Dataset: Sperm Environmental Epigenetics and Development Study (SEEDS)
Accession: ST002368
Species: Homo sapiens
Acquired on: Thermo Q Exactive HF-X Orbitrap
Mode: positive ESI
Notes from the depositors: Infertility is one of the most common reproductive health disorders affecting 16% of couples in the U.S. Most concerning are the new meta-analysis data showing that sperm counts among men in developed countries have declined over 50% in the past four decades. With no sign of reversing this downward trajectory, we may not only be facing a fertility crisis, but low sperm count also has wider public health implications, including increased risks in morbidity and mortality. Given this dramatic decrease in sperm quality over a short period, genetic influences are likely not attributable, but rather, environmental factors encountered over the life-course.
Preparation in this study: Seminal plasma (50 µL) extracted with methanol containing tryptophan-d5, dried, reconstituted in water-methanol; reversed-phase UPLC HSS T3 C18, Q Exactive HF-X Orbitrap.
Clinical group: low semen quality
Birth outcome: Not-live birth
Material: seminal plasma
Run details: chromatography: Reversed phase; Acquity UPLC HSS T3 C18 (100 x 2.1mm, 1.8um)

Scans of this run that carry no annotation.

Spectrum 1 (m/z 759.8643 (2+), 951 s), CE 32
**above 50% of base peak** 598.892
**20-50%** 599.892, 439.916
**5-20%** 757.866, 596.897, 920.837, 405.875, 453.927, 435.922, 597.905, 584.898, 600.898, 291.806, 437.918, 397.907, 612.894, 440.922
**below 5%** 423.884, 538.871, 307.801, 303.804, 921.827, 377.883, 918.847, 556.881, 308.807, 331.796, 536.864, 759.874, 380.740, 512.853, 743.883, 919.835, 755.871, 309.813, 273.796

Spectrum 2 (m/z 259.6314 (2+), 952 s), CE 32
**above 50% of base peak** 245.051, 215.040, 475.214
**20-50%** 213.960, 219.876, 457.206
**5-20%** 136.931, 185.928, 185.031, 203.936, 246.054, 197.031, 168.926, 154.943, 218.870, 210.968, 231.970, 476.216, 212.946, 216.041, 201.866, 227.050, 230.957, 192.957, 321.207, 82.944, 80.948, 170.120, 84.960, 172.952, 167.918, 231.035, 186.935, 201.021, 227.977, 167.017

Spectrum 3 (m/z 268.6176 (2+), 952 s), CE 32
**above 50% of base peak** 271.983, 215.957
**20-50%** 213.950, 57.070, 216.956, 69.070, 71.086, 81.070, 80.948, 95.086
**5-20%** 474.182, 135.118, 200.898, 272.984, 83.086, 97.101, 226.941, 228.941, 121.101, 109.101, 222.955, 111.118, 195.947, 240.963, 216.894, 253.978, 67.054, 85.102, 240.010, 492.196, 214.947, 108.960, 185.949, 55.055, 237.073, 107.085

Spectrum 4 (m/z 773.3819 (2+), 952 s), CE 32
**above 50% of base peak** 598.892, 439.912
**20-50%** 757.874, 596.893, 916.841, 584.914, 599.891
**5-20%** 755.866, 612.905, 594.898, 743.879, 453.925, 771.860, 758.864, 585.912, 914.841, 405.878, 626.887, 437.916, 1075.801, 600.885, 463.214, 435.918, 291.806, 915.844, 917.834, 610.892, 374.720, 451.918, 756.863, 440.917, 931.871, 423.894, 395.895, 372.722, 568.888

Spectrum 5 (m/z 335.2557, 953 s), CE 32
**above 50% of base peak** 335.259
**5-20%** 303.141, 303.225, 91.054, 80.948, 149.020
**below 5%** 216.875

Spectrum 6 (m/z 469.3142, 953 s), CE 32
**above 50% of base peak** 469.314
**below 5%** 52.143, 52.149, 80.948

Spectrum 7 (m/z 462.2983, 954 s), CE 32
**above 50% of base peak** 80.948, 462.303

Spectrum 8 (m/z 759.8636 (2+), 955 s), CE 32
**above 50% of base peak** 598.891
**20-50%** 599.892, 439.916
**5-20%** 757.866, 920.833, 405.875, 453.930, 600.891, 435.922, 596.894, 584.897, 921.834, 440.919, 397.905, 307.800, 184.074, 538.868, 759.863, 291.805
**below 5%** 556.880, 612.899, 437.919, 303.804, 597.904, 423.880, 380.741, 331.802, 454.930, 377.876, 536.850, 512.856, 297.815, 279.806, 375.832, 379.871, 406.880

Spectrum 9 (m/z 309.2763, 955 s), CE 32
**above 50% of base peak** 309.275
**20-50%** 208.883, 190.873, 72.937
**5-20%** 206.869, 262.893, 294.956, 80.948, 224.879, 236.879, 191.880, 218.869, 84.938, 276.951, 302.808, 252.878, 280.844, 55.935, 264.912, 226.897, 234.861, 222.899
**below 5%** 220.882, 90.948, 95.085, 72.929, 59.033

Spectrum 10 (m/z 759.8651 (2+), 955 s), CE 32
**above 50% of base peak** 598.891
**20-50%** 599.893, 439.915
**5-20%** 757.865, 596.895, 920.840, 405.874, 453.929, 435.921, 597.899, 584.901, 600.892, 397.907, 440.919, 291.805, 538.874, 612.895
**below 5%** 921.844, 307.803, 437.919, 303.809, 556.882, 377.878, 273.796, 919.847, 536.851, 380.745, 423.885, 918.860, 512.849, 331.804, 755.865, 276.948, 436.922, 406.877, 313.802

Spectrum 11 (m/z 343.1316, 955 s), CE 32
**above 50% of base peak** 343.130
**below 5%** 283.263, 240.233, 80.947, 294.956, 208.074, 312.973

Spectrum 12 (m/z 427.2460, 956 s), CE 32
**above 50% of base peak** 315.123, 80.948, 417.813, 264.268, 301.142, 189.014, 180.957
**20-50%** 86.096, 353.004, 148.832
